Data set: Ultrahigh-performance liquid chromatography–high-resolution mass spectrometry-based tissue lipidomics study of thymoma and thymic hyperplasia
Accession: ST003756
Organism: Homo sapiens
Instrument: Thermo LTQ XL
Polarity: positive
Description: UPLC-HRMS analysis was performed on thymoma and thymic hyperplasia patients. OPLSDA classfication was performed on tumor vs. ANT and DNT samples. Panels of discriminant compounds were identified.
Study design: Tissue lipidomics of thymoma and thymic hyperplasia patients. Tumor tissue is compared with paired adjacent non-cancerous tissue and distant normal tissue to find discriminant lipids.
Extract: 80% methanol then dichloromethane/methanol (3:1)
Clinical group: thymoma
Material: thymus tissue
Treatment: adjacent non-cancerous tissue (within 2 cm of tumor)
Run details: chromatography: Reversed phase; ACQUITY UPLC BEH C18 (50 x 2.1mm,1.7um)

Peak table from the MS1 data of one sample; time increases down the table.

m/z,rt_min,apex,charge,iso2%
769.543,1.48,1.4e4,2,-
744.580,1.48,7.7e3,1,-
714.526,1.48,5.8e3,1,-
485.502,1.52,2.6e4,1,-
747.531,1.52,2.5e4,2,-
700.554,1.52,1.1e4,1,-
632.521,1.52,1.0e4,1,-
466.327,1.52,7.0e3,-,-
191.085,1.52,3.1e3,-,-
130.158,1.53,3.2e4,-,-
950.632,1.53,1.3e4,1,16
476.373,1.53,3.6e3,-,-
442.423,1.53,2.9e3,-,-
725.518,1.55,2.3e4,2,-
978.663,1.55,1.7e4,1,24
205.074,1.55,5.3e3,-,-
656.527,1.57,1.0e4,1,-
240.180,1.57,5.0e3,-,-
445.398,1.57,4.4e3,-,-
231.970,1.57,3.9e3,-,-
187.046,1.57,3.1e3,-,-
132.101,1.59,6.6e4,-,-
703.505,1.59,2.9e4,2,-
728.616,1.59,4.8e3,1,-
556.526,1.59,3.5e3,-,-
554.512,1.59,3.1e3,-,-
623.605,1.59,2.9e3,-,-
145.169,1.61,5.9e4,-,-
681.492,1.61,3.5e4,2,-
116.143,1.61,3.0e4,-,-
367.367,1.61,6.6e3,-,-
529.527,1.61,5.4e3,1,-
395.398,1.61,4.2e3,-,-
146.980,1.61,3.4e3,-,-
128.070,1.61,3.2e3,-,-
115.122,1.63,6.7e4,-,-
116.106,1.63,1.5e4,-,-
612.502,1.63,1.0e4,1,-
182.165,1.63,7.2e3,-,-
384.933,1.63,4.0e3,-,-
294.981,1.63,2.9e3,-,-
250.956,1.65,4.9e4,-,-
659.480,1.65,4.4e4,2,-
139.122,1.65,2.9e4,-,-
143.154,1.65,1.2e4,-,-
157.133,1.65,1.0e4,-,-
141.113,1.65,9.3e3,-,-
259.965,1.65,5.5e3,-,-
324.216,1.67,1.9e4,-,-
184.180,1.67,1.7e4,-,-
144.982,1.67,9.3e3,-,-
103.122,1.67,7.3e3,-,-
156.149,1.67,4.1e3,-,-
159.149,1.67,4.1e3,-,-
544.454,1.69,4.2e3,-,-
186.043,1.71,7.2e4,-,-
637.466,1.71,4.3e4,2,-
256.227,1.71,2.2e4,1,-
486.392,1.71,1.9e4,1,-
568.476,1.71,8.2e3,1,-
223.148,1.71,6.9e3,-,-
186.980,1.71,5.6e3,-,-
196.154,1.71,4.3e3,-,-
221.059,1.71,3.4e3,-,-
478.408,1.72,2.5e4,1,-
441.334,1.72,4.4e3,-,-
470.361,1.72,4.1e3,1,-
423.324,1.72,3.8e3,-,-
132.137,1.72,3.3e3,-,-
425.303,1.72,3.0e3,-,-
450.377,1.74,3.4e4,1,-
615.453,1.74,3.4e4,2,-
461.188,1.74,6.8e3,-,-
550.438,1.74,3.7e3,1,-
508.433,1.74,3.0e3,-,-
597.501,1.74,2.9e3,-,-
125.986,1.76,3.0e4,-,-
447.324,1.76,2.9e4,1,-
387.267,1.76,1.0e4,-,-
524.449,1.76,6.5e3,1,-
657.557,1.76,4.1e3,-,-
368.246,1.76,3.7e3,-,-
131.117,1.76,3.7e3,-,-
671.422,1.76,3.0e3,-,-
567.580,1.78,3.7e4,1,-
301.321,1.78,6.5e3,-,-
332.291,1.78,5.6e3,-,-
401.339,1.78,3.4e3,-,-
111.091,1.80,5.7e4,1,-
593.440,1.80,3.1e4,2,-
536.368,1.80,7.6e3,1,-
1168.846,1.80,4.5e3,1,-
394.261,1.80,3.5e3,-,-
654.579,1.80,3.1e3,-,-
329.352,1.80,2.9e3,-,-
487.204,1.80,2.9e3,-,-
619.612,1.82,5.7e4,1,5
327.336,1.82,1.7e4,1,-
355.367,1.82,8.3e3,1,-
550.444,1.82,7.2e3,1,-
171.991,1.82,6.3e3,-,-
473.339,1.82,6.3e3,-,-
413.282,1.82,3.0e3,-,-
571.426,1.84,2.0e4,2,-
413.264,1.84,4.5e3,-,-
522.201,1.86,5.1e3,1,-
480.423,1.86,4.8e3,1,-
1124.819,1.86,4.7e3,1,29
464.371,1.86,3.9e3,-,-
680.594,1.86,3.5e3,-,-
428.408,1.86,3.2e3,-,-
556.168,1.86,3.2e3,1,-
198.737,1.88,3.6e3,-,-
459.414,1.89,6.4e4,1,-
115.122,1.89,5.8e4,-,-
272.222,1.89,2.2e4,1,-
256.227,1.89,1.1e4,-,-
1080.793,1.89,7.2e3,1,-
457.427,1.89,5.2e3,-,-
590.512,1.89,4.9e3,1,-
114.111,1.89,3.6e3,-,-
549.414,1.91,1.9e4,2,-
381.383,1.93,6.0e4,1,-
645.627,1.93,2.2e4,1,8
527.401,1.93,1.2e4,2,-
436.397,1.93,4.3e3,-,-
353.352,1.95,6.0e4,1,-
764.593,1.95,3.4e3,-,-
475.282,1.97,1.0e4,-,-
490.423,1.97,9.1e3,1,-
1036.768,1.97,9.1e3,1,-
565.401,1.97,7.7e3,-,-
358.307,1.99,5.8e4,1,-
716.614,1.99,1.3e4,1,-
744.639,1.99,6.7e3,-,-
1076.896,1.99,6.3e3,1,-
359.310,1.99,6.2e3,-,-
374.281,1.99,4.5e3,-,-
1009.539,1.99,2.9e3,-,-
443.266,2.00,3.9e4,-,-
557.441,2.00,2.5e4,2,-
105.042,2.00,2.2e4,-,-
146.165,2.00,1.0e4,-,-
122.096,2.00,7.7e3,-,-
341.304,2.00,7.7e3,-,-
122.080,2.00,7.5e3,-,-
725.099,2.00,7.4e3,2,-
406.327,2.00,4.0e3,-,-
791.544,2.00,3.8e3,-,-
770.532,2.00,3.6e3,-,-
763.562,2.02,4.6e4,1,10
801.574,2.02,3.8e4,1,10
746.593,2.02,3.5e4,-,-
736.596,2.02,2.3e4,2,-
184.985,2.02,2.2e4,-,-
1099.886,2.02,1.5e4,1,32
1169.850,2.02,1.3e4,1,32
825.531,2.02,1.3e4,1,15
992.741,2.02,1.2e4,1,15
397.270,2.02,8.5e3,-,-
505.387,2.02,6.4e3,2,-
765.598,2.02,6.3e3,1,-
762.565,2.02,6.0e3,-,-
1183.839,2.02,4.8e3,1,-
869.560,2.02,4.7e3,1,-
198.732,2.02,4.4e3,-,-
871.536,2.02,4.2e3,1,-
437.191,2.02,4.0e3,-,-
916.249,2.02,3.7e3,2,-
511.252,2.02,3.4e3,-,-
904.556,2.02,3.3e3,-,-
1118.860,2.02,3.1e3,2,-
654.328,2.02,3.0e3,-,-
794.914,2.02,3.0e3,-,-
160.985,2.02,2.9e3,-,-
104.070,2.04,2.2e4,-,-
857.547,2.04,1.3e4,1,18
172.133,2.04,7.1e3,-,-
196.844,2.04,6.8e3,-,-
760.644,2.04,4.3e3,1,-
875.558,2.04,3.4e3,1,-
121.122,2.06,5.8e4,-,-
809.566,2.06,8.1e3,1,-
632.452,2.06,5.4e3,-,-
444.269,2.06,5.1e3,-,-
312.325,2.06,4.6e3,-,-
273.493,2.06,4.5e3,-,-
1191.832,2.06,3.5e3,1,-
392.372,2.06,3.1e3,-,-
476.286,2.06,3.0e3,-,-
489.335,2.07,5.4e4,1,-
563.256,2.07,1.6e4,1,-
948.716,2.07,1.5e4,1,14
478.387,2.07,6.3e3,1,-
404.371,2.07,5.5e3,-,-
236.167,2.07,5.4e3,-,-
903.553,2.07,4.6e3,-,-
879.529,2.07,4.0e3,-,-
915.562,2.07,3.1e3,-,-
483.375,2.09,6.6e3,2,-
132.101,2.11,7.2e4,-,-
118.086,2.11,6.8e4,-,-
769.669,2.11,2.5e4,-,-
196.842,2.11,7.0e3,-,-
497.263,2.11,5.5e3,1,-
506.418,2.11,5.5e3,1,-
605.303,2.11,4.8e3,1,-
142.026,2.11,3.7e3,-,-
144.065,2.11,3.0e3,-,-
932.621,2.13,6.8e3,1,-
788.674,2.13,6.4e3,1,-
430.368,2.13,3.4e3,-,-
682.360,2.13,3.1e3,-,-
904.690,2.15,1.8e4,1,14
960.652,2.15,6.0e3,1,-
431.382,2.15,4.6e3,-,-
115.122,2.17,6.7e4,-,-
123.091,2.17,4.9e3,-,-
132.101,2.19,7.0e4,-,-
460.268,2.19,5.1e4,1,-
504.404,2.19,7.9e3,1,-
212.149,2.19,7.5e3,-,-
414.355,2.19,3.4e3,-,-
461.361,2.19,3.3e3,-,-
158.117,2.21,4.4e3,-,-
167.012,2.23,5.6e4,-,-
860.663,2.23,1.5e4,1,15
125.070,2.23,4.4e3,-,-
111.055,2.23,3.5e3,-,-
114.065,2.25,1.1e4,-,-
325.219,2.25,3.3e3,-,-
530.345,2.27,2.1e4,1,-
184.073,2.27,4.6e3,-,-
934.638,2.28,5.7e4,1,14
195.122,2.28,1.4e4,-,-
106.965,2.28,7.1e3,-,-
431.177,2.28,3.2e3,-,-
115.122,2.30,7.2e4,-,-
185.164,2.30,8.6e3,-,-
529.499,2.30,3.2e3,-,-
111.091,2.32,6.3e4,-,-
816.638,2.32,1.8e4,1,-
141.138,2.34,1.3e4,-,-
259.965,2.34,4.6e3,-,-
504.358,2.36,1.1e4,1,-
534.368,2.36,9.5e3,1,-
470.454,2.36,5.1e3,-,-
231.970,2.36,3.5e3,-,-
111.091,2.38,6.4e4,-,-
130.086,2.38,1.5e4,-,-
103.122,2.38,7.8e3,-,-
312.016,2.38,4.2e3,-,-
634.537,2.38,3.1e3,-,-
772.611,2.40,1.6e4,1,12
660.423,2.40,1.2e4,1,-
632.391,2.40,6.1e3,1,-
356.939,2.40,3.9e3,-,-
115.122,2.42,6.9e4,-,-
670.465,2.42,4.3e3,1,-
730.241,2.42,4.1e3,1,43
758.218,2.42,3.3e3,-,-
116.106,2.44,1.9e4,-,-
144.982,2.44,1.1e4,-,-
702.210,2.44,4.5e3,1,38
145.169,2.46,5.5e4,-,-
159.149,2.46,7.3e3,-,-
111.091,2.48,7.1e4,-,-
184.180,2.48,2.2e4,1,-
728.585,2.48,1.9e4,1,13
662.584,2.48,1.4e4,1,14
143.154,2.52,1.6e4,-,-
134.986,2.52,7.5e3,-,-
191.085,2.56,3.1e3,-,-
250.956,2.58,6.3e4,1,-
130.158,2.58,2.8e4,-,-
513.533,2.58,7.0e3,1,-
832.236,2.58,2.9e3,-,-
125.107,2.60,2.4e4,-,-
100.111,2.60,2.2e4,-,-
141.113,2.60,1.3e4,-,-
384.934,2.60,1.1e4,-,-
221.060,2.60,5.2e3,-,-
294.981,2.60,3.9e3,-,-
111.091,2.62,6.6e4,-,-
684.559,2.62,2.0e4,1,-
137.045,2.62,7.1e3,-,-
196.154,2.62,6.6e3,-,-
139.050,2.62,4.1e3,-,-
218.060,2.62,3.4e3,-,-
145.169,2.64,5.7e4,-,-
324.216,2.64,2.8e4,-,-
157.133,2.64,1.3e4,-,-
265.007,2.64,1.3e4,-,-
144.101,2.64,1.0e4,-,-
109.075,2.64,6.5e3,-,-
194.117,2.64,5.6e3,-,-
196.842,2.64,4.3e3,-,-
410.317,2.66,4.5e4,1,-
378.999,2.66,3.5e3,-,-
429.404,2.68,3.6e4,-,-
102.129,2.68,4.0e3,-,-
445.365,2.70,9.0e3,1,-
437.343,2.70,7.1e3,-,-
150.112,2.70,6.5e3,-,-
115.122,2.72,7.3e4,-,-
516.424,2.72,2.3e4,1,-
240.268,2.72,2.1e4,1,-
640.533,2.72,1.9e4,1,7
267.982,2.72,1.6e4,-,-
241.252,2.72,1.1e4,-,-
283.299,2.72,7.2e3,1,-
116.143,2.74,3.1e4,-,-
139.122,2.74,3.1e4,-,-
114.091,2.74,1.4e4,-,-
126.054,2.74,8.5e3,-,-
182.165,2.74,8.3e3,-,-
240.180,2.74,7.0e3,-,-
544.454,2.74,7.0e3,-,-
479.491,2.74,6.8e3,1,-
430.406,2.74,6.2e3,-,-
156.149,2.74,6.0e3,-,-
488.392,2.74,4.5e3,-,-
436.341,2.76,3.9e4,-,-
110.059,2.76,1.3e4,-,-
464.371,2.76,5.3e3,1,-
132.137,2.76,4.3e3,-,-
167.154,2.76,3.9e3,-,-
117.138,2.78,3.1e4,-,-
194.060,2.80,6.2e3,-,-
596.507,2.82,1.5e4,1,-
475.355,2.84,3.3e3,-,-
142.026,2.84,3.3e3,-,-
676.737,2.88,1.1e4,1,-
752.631,2.88,5.3e3,1,-
678.697,2.89,5.3e3,-,-
338.376,2.89,4.2e3,-,-
486.371,2.89,4.0e3,-,-
676.764,2.89,3.6e3,-,-
675.642,2.91,3.2e4,-,-
649.659,2.91,2.3e4,1,-
338.327,2.91,2.0e4,1,-
675.739,2.91,1.4e4,1,23
484.488,2.91,1.3e4,1,-
675.605,2.91,1.3e4,1,-
484.447,2.91,8.0e3,1,-
338.363,2.91,7.9e3,-,-
338.316,2.91,7.7e3,-,-
675.807,2.91,7.5e3,-,-
830.290,2.91,6.7e3,-,-
198.732,2.91,6.4e3,-,-
303.294,2.91,5.9e3,-,-
675.455,2.91,4.3e3,3,-
370.294,2.91,3.3e3,-,-
419.314,2.91,3.1e3,-,-
624.537,2.91,3.0e3,-,-
484.510,2.91,3.0e3,-,-
1029.908,2.93,4.4e4,1,23
168.921,2.93,1.2e4,-,-
805.693,2.93,6.6e3,1,-
169.171,2.93,6.1e3,-,-
676.768,2.93,5.5e3,-,-
1096.959,2.93,4.6e3,1,-
1135.892,2.93,4.0e3,1,-
618.071,2.93,3.7e3,-,-
676.797,2.93,3.6e3,-,-
116.030,2.93,3.5e3,-,-
169.046,2.93,3.5e3,-,-
829.787,2.93,3.1e3,-,-
241.435,2.93,3.0e3,-,-
777.699,2.94,5.1e4,1,11
676.702,2.94,2.8e4,1,-
791.641,2.94,1.8e4,1,-
763.646,2.94,1.7e4,1,-
494.300,2.94,1.2e4,1,-
105.042,2.94,1.1e4,-,-
897.625,2.94,9.7e3,1,-
759.625,2.94,7.8e3,1,-
508.353,2.94,7.4e3,-,-
794.907,2.94,5.5e3,-,-
429.217,2.94,5.2e3,-,-
1001.913,2.94,4.9e3,-,-
965.733,2.94,4.2e3,-,-
446.374,2.94,4.0e3,-,-
321.308,2.94,3.8e3,-,-
1163.885,2.94,3.8e3,-,-
422.292,2.96,1.3e4,1,-
925.620,2.96,1.3e4,1,21
196.842,2.96,1.3e4,-,-
283.741,2.96,1.2e4,-,-
198.726,2.96,9.4e3,-,-
376.296,2.96,7.2e3,-,-
1034.987,2.96,6.8e3,1,-
819.744,2.96,5.6e3,-,-
1031.978,2.96,4.0e3,2,-
198.722,2.96,4.0e3,-,-
1057.941,2.96,3.8e3,-,-
656.275,2.96,3.7e3,-,-
338.329,2.97,1.9e4,-,-
676.643,2.97,1.7e4,1,-
339.334,2.97,8.0e3,-,-
